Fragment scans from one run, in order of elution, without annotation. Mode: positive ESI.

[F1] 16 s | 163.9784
139.9841 | 20; 122.0531 | 24; 120.1000 | 22; 104.0412 | 35; 103.0953 | 22; 103.0407 | 58; 102.0915 | 63; 89.9385 | 18; 86.0308 | 100; 85.0311 | 35

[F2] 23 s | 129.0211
129.0199 | 18; 124.0138 | 19; 123.0169 | 30; 119.0343 | 14; 111.0448 | 13; 105.0038 | 45; 86.9932 | 18; 86.9456 | 12; 85.0272 | 17; 84.0455 | 100

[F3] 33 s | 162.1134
162.1153 | 100; 116.9723 | 11; 115.9547 | 11; 106.0040 | 11; 105.0703 | 9; 102.0899 | 24; 102.0650 | 13; 100.0773 | 16; 85.0271 | 23; 84.9576 | 11

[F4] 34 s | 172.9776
138.9923 | 20; 136.9517 | 22; 128.9522 | 16; 126.0292 | 22; 125.9608 | 31; 123.9561 | 19; 123.1007 | 17; 119.9478 | 27; 90.9490 | 36; 84.9587 | 100

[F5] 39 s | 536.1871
476.3456 | 3; 364.9200 | 3; 268.1068 | 29; 246.9186 | 3; 152.0674 | 3; 137.0666 | 10; 137.0462 | 36; 136.0617 | 100; 97.0299 | 3; 85.0287 | 4

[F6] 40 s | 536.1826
393.8485 | 2; 269.1035 | 2; 268.1063 | 15; 224.0080 | 3; 137.0497 | 18; 136.0618 | 100; 119.0333 | 4

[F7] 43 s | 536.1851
268.1034 | 13; 137.0668 | 5; 137.0449 | 21; 136.0627 | 100

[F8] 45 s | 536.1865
268.1052 | 12; 223.9674 | 3; 209.9589 | 2; 200.9849 | 3; 182.0252 | 3; 181.8716 | 2; 137.0478 | 27; 136.0625 | 100; 112.0526 | 3; 110.0351 | 3

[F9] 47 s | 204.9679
184.9308 | 11; 165.0459 | 11; 163.9425 | 12; 144.0991 | 11; 141.0256 | 11; 118.9471 | 11; 115.9799 | 11; 85.0265 | 100; 84.0814 | 16; 83.0128 | 10

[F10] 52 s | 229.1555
229.1519 | 94; 144.0945 | 14; 143.0923 | 20; 142.0877 | 100; 136.9536 | 15; 119.0866 | 13; 118.9471 | 37; 114.0610 | 14; 95.0518 | 13; 90.9468 | 14

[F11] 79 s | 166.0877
137.9530 | 11; 133.0208 | 25; 124.0851 | 19; 121.0814 | 10; 120.0818 | 59; 119.0762 | 14; 112.9615 | 18; 86.9542 | 12; 84.9597 | 100; 79.0528 | 11

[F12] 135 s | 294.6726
136.0625 | 100; 129.1034 | 6; 120.0808 | 5; 119.0377 | 8; 110.0714 | 7; 94.0390 | 5; 86.0971 | 4; 84.0809 | 24; 84.0446 | 14; 75.0250 | 5

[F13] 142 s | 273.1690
273.1688 | 100; 169.0836 | 33; 155.0661 | 33; 122.0712 | 22; 119.0866 | 23; 109.0636 | 26; 96.0691 | 26; 95.0495 | 38; 93.0709 | 37; 81.0691 | 41

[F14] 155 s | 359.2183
145.1011 | 33; 133.0677 | 29; 131.0871 | 30; 129.0691 | 25; 125.0976 | 25; 123.0803 | 41; 121.0994 | 32; 105.0717 | 35; 95.0489 | 30; 85.0284 | 100

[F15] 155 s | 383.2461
229.1138 | 8; 171.0179 | 6; 144.1030 | 10; 139.0761 | 7; 123.0838 | 13; 119.0884 | 6; 105.0705 | 13; 85.0286 | 100; 84.0813 | 9; 81.0704 | 15

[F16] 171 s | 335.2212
335.2192 | 100; 333.2099 | 24; 333.1652 | 23; 126.9317 | 20; 125.0003 | 21; 121.0995 | 26; 105.0700 | 36; 99.0423 | 28; 91.0524 | 21; 79.0577 | 20

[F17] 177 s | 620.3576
620.3588 | 7; 185.0774 | 4; 184.0747 | 100; 125.0008 | 28; 104.1072 | 5; 98.9835 | 3; 91.0533 | 4; 86.0969 | 30; 81.0701 | 3; 79.0528 | 3

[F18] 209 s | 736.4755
185.0781 | 7; 184.0750 | 100; 137.0601 | 2; 125.0006 | 21; 104.1073 | 2; 86.0970 | 22

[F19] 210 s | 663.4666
663.4651 | 21; 521.3877 | 3; 185.0782 | 4; 184.0747 | 100; 125.0011 | 15; 104.1077 | 3; 98.9851 | 3; 86.0964 | 29; 81.0692 | 2; 81.0331 | 2

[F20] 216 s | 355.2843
355.2854 | 100; 338.3511 | 13; 333.6746 | 12; 210.9386 | 14; 152.0640 | 12; 121.0968 | 21; 117.0686 | 15; 115.0516 | 11; 97.0830 | 15; 86.0957 | 22

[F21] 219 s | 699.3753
440.3473 | 6; 439.3426 | 10; 185.0781 | 9; 184.0749 | 100; 125.0012 | 26; 99.0444 | 5; 98.9822 | 3; 93.0707 | 2; 86.0967 | 19; 85.1016 | 4

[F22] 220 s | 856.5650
185.0772 | 5; 184.0743 | 100; 125.0005 | 16; 104.1073 | 3; 86.0968 | 19

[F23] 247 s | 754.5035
185.0769 | 4; 184.0748 | 100; 125.0004 | 21; 86.0967 | 22

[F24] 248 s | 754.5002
185.0776 | 5; 184.0750 | 100; 125.0003 | 17; 86.0964 | 29

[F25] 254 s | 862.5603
185.0769 | 6; 184.0742 | 100; 125.0008 | 15; 86.0967 | 18

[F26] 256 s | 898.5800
185.0767 | 4; 184.0739 | 100; 125.0002 | 11; 86.0964 | 16

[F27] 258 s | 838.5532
185.0779 | 6; 184.0741 | 100; 125.0002 | 17; 104.1074 | 2; 86.0964 | 18

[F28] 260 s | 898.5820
898.5809 | 2; 185.0783 | 6; 184.0742 | 100; 125.0005 | 13; 104.1072 | 3; 86.0964 | 17

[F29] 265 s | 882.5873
882.5831 | 2; 185.0781 | 4; 184.0746 | 100; 124.9998 | 12; 86.0963 | 18

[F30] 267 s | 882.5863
185.0781 | 6; 184.0751 | 100; 125.0002 | 15; 86.0966 | 19

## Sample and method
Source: Mus musculus
Mass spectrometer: maXis
Study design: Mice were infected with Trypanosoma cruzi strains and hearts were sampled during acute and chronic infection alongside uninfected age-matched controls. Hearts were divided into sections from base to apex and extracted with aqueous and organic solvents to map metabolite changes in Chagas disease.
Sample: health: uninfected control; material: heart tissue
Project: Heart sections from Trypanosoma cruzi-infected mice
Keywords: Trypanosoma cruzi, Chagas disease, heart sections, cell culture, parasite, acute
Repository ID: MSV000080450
